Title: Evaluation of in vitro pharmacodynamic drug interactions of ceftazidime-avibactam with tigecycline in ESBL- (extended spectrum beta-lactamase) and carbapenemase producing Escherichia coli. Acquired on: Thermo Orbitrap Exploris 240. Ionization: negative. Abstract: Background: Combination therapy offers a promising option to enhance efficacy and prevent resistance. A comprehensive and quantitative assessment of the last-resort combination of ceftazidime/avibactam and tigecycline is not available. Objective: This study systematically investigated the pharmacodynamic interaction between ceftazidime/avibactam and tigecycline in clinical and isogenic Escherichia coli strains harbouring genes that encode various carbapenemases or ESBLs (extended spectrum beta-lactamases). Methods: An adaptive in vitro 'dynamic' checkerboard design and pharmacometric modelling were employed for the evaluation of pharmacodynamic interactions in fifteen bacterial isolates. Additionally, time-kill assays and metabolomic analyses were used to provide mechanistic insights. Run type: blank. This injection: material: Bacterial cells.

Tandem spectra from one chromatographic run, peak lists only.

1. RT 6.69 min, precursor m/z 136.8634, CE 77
59.0142:1 136.8630:100

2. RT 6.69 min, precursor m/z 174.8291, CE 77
44.6073:4 67.6158:4 81.4338:4 84.4523:4 162.9918:5 174.8289:100

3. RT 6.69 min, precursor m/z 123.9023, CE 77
45.7311:2 66.4576:2 123.9022:100

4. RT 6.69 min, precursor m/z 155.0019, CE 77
52.4875:82 81.5509:100 83.2718:94 112.5061:91

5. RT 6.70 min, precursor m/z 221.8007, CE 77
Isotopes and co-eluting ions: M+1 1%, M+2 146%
123.9022:100 221.8007:17

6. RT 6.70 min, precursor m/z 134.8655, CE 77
134.8394:1 134.8438:1 134.8656:100 134.8922:3 134.9085:1

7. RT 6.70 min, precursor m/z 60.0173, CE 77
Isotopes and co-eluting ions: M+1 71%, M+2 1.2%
60.0173:100

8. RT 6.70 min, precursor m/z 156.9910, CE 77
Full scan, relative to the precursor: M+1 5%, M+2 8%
59.0139:100 112.9229:33 114.9935:9

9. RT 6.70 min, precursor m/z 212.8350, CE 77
91.0026:5 114.9365:100 123.9022:29 212.8352:16

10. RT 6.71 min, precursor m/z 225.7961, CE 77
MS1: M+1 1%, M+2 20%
123.9022:26 125.8999:100 127.8975:24 225.7961:26

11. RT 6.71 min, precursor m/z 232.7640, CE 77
132.8681:72 134.8656:100 232.7641:7

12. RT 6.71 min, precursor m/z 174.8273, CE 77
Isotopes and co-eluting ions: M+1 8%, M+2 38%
41.7939:4 59.0324:4 75.4205:4 117.5836:4 141.6157:4 174.8289:100

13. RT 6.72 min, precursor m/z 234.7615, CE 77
59.0139:5 132.8678:19 134.8656:100 136.8630:47 234.7616:9

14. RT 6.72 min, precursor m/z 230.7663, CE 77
132.8681:100 230.7663:6

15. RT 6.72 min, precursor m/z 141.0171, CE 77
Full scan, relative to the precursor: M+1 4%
59.0139:100

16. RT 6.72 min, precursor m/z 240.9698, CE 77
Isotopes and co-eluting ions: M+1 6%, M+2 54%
50.7502:5 52.5338:5 53.8712:5 53.8747:5 59.0139:100 65.7079:5 149.4932:5

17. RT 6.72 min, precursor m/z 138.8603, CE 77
43.6352:3 58.2551:4 59.0141:4 60.1925:4 62.0420:4 66.3473:4 103.4125:4 124.1713:3 125.2564:3 138.8604:100

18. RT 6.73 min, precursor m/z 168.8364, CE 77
41.0340:2 45.9449:2 53.0451:2 168.8366:100

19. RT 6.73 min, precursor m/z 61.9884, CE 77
45.9936:8 61.9885:100

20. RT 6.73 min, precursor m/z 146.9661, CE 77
45.9935:4 61.9885:100

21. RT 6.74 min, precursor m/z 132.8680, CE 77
132.8338:1 132.8424:1 132.8468:1 132.8681:100 132.8948:1 132.9104:1

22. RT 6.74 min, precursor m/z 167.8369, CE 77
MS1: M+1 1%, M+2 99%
132.8681:100 167.8371:12

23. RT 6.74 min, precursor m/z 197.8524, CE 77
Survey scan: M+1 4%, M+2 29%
45.9935:4 61.9885:100 197.8527:4

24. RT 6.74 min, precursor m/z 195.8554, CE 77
45.9935:4 61.9885:100 160.8435:3 195.8572:5

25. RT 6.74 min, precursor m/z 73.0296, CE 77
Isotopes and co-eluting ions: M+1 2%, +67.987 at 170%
65.6996:3 73.0296:100

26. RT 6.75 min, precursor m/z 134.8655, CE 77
134.8305:1 134.8377:1 134.8656:100 134.8923:2 134.9086:1

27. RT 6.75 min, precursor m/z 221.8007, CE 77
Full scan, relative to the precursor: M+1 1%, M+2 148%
123.9022:100 221.8007:14

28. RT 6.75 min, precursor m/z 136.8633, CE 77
59.0139:1 136.8630:100

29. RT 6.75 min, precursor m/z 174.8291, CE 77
41.2027:5 43.1620:4 113.9921:5 174.8285:100

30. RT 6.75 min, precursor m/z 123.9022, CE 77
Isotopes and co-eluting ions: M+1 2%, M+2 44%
53.3077:2 63.1228:2 123.9022:100

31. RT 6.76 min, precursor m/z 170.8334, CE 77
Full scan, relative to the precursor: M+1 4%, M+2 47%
111.0834:1 129.8889:1 170.8335:100

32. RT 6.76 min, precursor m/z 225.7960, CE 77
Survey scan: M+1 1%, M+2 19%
123.9023:25 125.8999:100 127.8975:25 225.7961:20

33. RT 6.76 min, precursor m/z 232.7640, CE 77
132.8680:71 134.8656:100 232.7650:7

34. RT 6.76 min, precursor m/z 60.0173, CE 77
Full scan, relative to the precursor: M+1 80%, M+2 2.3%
60.0173:100

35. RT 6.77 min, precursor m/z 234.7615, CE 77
59.0139:4 132.8682:16 134.8655:100 136.8630:50 234.7616:8

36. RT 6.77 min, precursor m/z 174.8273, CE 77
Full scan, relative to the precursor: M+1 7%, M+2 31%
48.4733:4 52.0226:5 64.4329:5 80.8686:5 142.6482:5 174.8286:100

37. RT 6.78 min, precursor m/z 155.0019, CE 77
43.1429:94 45.6632:92 57.4959:100 63.4733:92 64.5695:100 65.5602:99 104.5214:93

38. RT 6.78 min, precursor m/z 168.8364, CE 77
59.3879:1 69.0096:2 95.4467:2 128.7072:2 155.3527:2 161.9513:2 168.8365:100

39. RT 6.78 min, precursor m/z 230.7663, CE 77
132.8680:100 230.7673:5

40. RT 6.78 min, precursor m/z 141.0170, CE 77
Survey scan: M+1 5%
59.0139:100

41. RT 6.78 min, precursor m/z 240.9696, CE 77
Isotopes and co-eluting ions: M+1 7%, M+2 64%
59.0139:100 153.8584:9 192.9618:7 232.0044:7

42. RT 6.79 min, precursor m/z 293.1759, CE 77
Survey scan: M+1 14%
56.9729:8 67.9885:9 186.0089:8 186.2038:9 203.1724:9 220.1469:43 221.1554:100 236.1049:52

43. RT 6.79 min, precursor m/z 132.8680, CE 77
132.8422:1 132.8475:1 132.8681:100 132.8947:1

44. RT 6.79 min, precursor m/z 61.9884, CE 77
45.9935:8 61.9885:100

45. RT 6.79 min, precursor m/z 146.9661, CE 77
45.9935:4 61.9885:100

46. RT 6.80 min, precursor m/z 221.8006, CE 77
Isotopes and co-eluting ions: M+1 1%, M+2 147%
123.9022:100 221.8006:17

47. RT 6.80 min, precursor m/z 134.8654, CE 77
134.8306:1 134.8375:1 134.8655:100 134.8926:3 134.9084:1

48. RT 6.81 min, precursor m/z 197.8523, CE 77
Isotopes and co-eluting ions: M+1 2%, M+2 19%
45.9937:4 61.9884:100 71.7374:3

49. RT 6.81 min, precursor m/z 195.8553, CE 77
45.9935:6 61.9885:100 87.0598:4 116.9066:4 148.1934:3 160.8425:4

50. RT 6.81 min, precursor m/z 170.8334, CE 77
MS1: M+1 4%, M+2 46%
51.3199:1 78.0223:1 90.6858:1 170.8335:100

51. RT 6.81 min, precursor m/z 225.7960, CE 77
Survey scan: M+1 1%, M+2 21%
123.9022:28 125.8999:100 127.8975:26 225.7962:19

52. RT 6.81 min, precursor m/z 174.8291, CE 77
42.9911:6 47.0697:5 66.1344:5 107.2959:5 123.7374:5 174.8284:100

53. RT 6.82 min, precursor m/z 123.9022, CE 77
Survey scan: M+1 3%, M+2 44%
41.0144:5 79.9393:2 82.0410:4 94.0294:3 123.9022:100

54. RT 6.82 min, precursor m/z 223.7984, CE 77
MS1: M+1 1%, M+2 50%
123.9022:100 125.8999:96 223.7984:30

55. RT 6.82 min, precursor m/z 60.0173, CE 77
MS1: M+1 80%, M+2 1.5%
60.0173:100

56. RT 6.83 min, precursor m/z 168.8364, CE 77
49.1872:2 51.5315:2 62.9185:2 88.8109:2 95.2289:2 129.8160:2 134.2948:2 168.8365:100

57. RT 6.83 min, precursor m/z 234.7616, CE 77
59.0140:4 132.8681:18 134.8656:100 136.8631:47 234.7616:7

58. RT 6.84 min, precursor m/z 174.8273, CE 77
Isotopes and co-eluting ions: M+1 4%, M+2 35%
40.5407:4 42.7574:4 45.7544:4 49.6391:4 52.4028:5 95.7713:5 105.6804:4 158.3280:4 174.8287:100

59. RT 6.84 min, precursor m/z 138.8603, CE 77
42.9997:4 58.9243:4 59.0141:5 71.0802:4 138.8603:100

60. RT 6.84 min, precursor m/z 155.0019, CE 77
126.8650:100

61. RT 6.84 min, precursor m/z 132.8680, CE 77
132.8337:1 132.8410:1 132.8473:1 132.8680:100 132.8892:1 132.8937:1

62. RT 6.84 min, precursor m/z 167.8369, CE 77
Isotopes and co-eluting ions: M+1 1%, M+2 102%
132.8680:100 167.8369:14

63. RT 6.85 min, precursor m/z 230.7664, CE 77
132.8680:100 230.7657:5

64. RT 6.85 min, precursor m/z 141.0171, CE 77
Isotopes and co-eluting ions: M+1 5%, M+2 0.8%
59.0139:100

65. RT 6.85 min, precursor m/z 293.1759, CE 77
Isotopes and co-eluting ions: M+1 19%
109.1134:10 133.8360:7 220.1476:49 220.1737:9 221.1548:100 221.1799:14 236.1053:61 270.9572:8

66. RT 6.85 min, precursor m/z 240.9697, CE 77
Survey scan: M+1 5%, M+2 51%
59.0139:100 197.0132:7

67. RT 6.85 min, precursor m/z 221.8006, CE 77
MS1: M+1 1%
123.9023:100 221.8007:17

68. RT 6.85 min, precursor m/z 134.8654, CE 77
99.9260:1 134.8656:100

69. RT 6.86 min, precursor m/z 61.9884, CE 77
45.9935:7 61.9885:100

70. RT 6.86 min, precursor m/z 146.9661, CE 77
45.9935:4 61.9884:100

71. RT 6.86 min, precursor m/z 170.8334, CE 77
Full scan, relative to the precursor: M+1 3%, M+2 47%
46.5127:1 48.2870:1 52.1678:1 60.9377:1 84.7234:1 96.1735:1 100.1276:1 170.8335:100

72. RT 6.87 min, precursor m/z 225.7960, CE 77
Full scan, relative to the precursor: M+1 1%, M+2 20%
123.9023:26 125.9000:100 127.8975:26 225.7961:20

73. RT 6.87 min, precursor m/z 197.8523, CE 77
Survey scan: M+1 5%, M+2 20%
61.9885:100 105.9140:3 127.8350:3 141.8908:4

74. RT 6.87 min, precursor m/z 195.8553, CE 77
58.9839:4 61.9885:100 102.9178:4 170.6089:4

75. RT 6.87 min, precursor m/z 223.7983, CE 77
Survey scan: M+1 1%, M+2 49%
123.9022:98 125.8999:100 223.7984:34

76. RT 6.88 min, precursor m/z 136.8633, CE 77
59.0139:1 136.8630:100

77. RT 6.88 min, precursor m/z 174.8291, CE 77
46.0589:5 69.2511:5 78.1471:5 174.8286:100

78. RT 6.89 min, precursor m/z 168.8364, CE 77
69.0099:3 76.0486:2 103.8942:2 168.8365:100

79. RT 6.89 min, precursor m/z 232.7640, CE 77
132.8681:70 134.8656:100 232.7651:5

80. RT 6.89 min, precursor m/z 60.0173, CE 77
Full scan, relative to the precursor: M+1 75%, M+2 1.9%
60.0173:100

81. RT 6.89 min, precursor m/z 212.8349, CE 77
114.9365:100 123.9022:31 148.8548:5 212.8354:11

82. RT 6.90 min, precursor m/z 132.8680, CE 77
132.8475:1 132.8681:100 132.8947:1

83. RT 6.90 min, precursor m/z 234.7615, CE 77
59.0140:5 132.8683:16 134.8656:100 136.8629:44 234.7620:7

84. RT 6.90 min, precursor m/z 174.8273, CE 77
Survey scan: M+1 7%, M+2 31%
54.0675:4 62.9209:4 81.8864:5 96.0847:4 133.0056:4 149.9326:5 156.9099:4 174.8288:100

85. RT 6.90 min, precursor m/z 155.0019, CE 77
58.9336:81 80.7336:97 131.3816:100 142.8246:80 151.4823:93

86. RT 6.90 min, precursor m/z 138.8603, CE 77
41.9956:3 48.5597:4 54.5525:4 72.7559:4 138.8604:100

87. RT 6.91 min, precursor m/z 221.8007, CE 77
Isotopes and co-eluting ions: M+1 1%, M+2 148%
123.9023:100 221.8007:16

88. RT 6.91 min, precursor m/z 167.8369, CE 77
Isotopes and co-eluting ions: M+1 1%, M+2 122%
132.8681:100 167.8371:10

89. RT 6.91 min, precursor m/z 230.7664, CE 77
132.8681:100 230.7663:6

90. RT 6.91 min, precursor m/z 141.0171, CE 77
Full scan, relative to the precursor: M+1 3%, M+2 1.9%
59.0139:100

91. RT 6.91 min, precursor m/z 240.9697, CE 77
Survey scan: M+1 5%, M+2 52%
59.0139:100 128.0253:10 164.1367:9
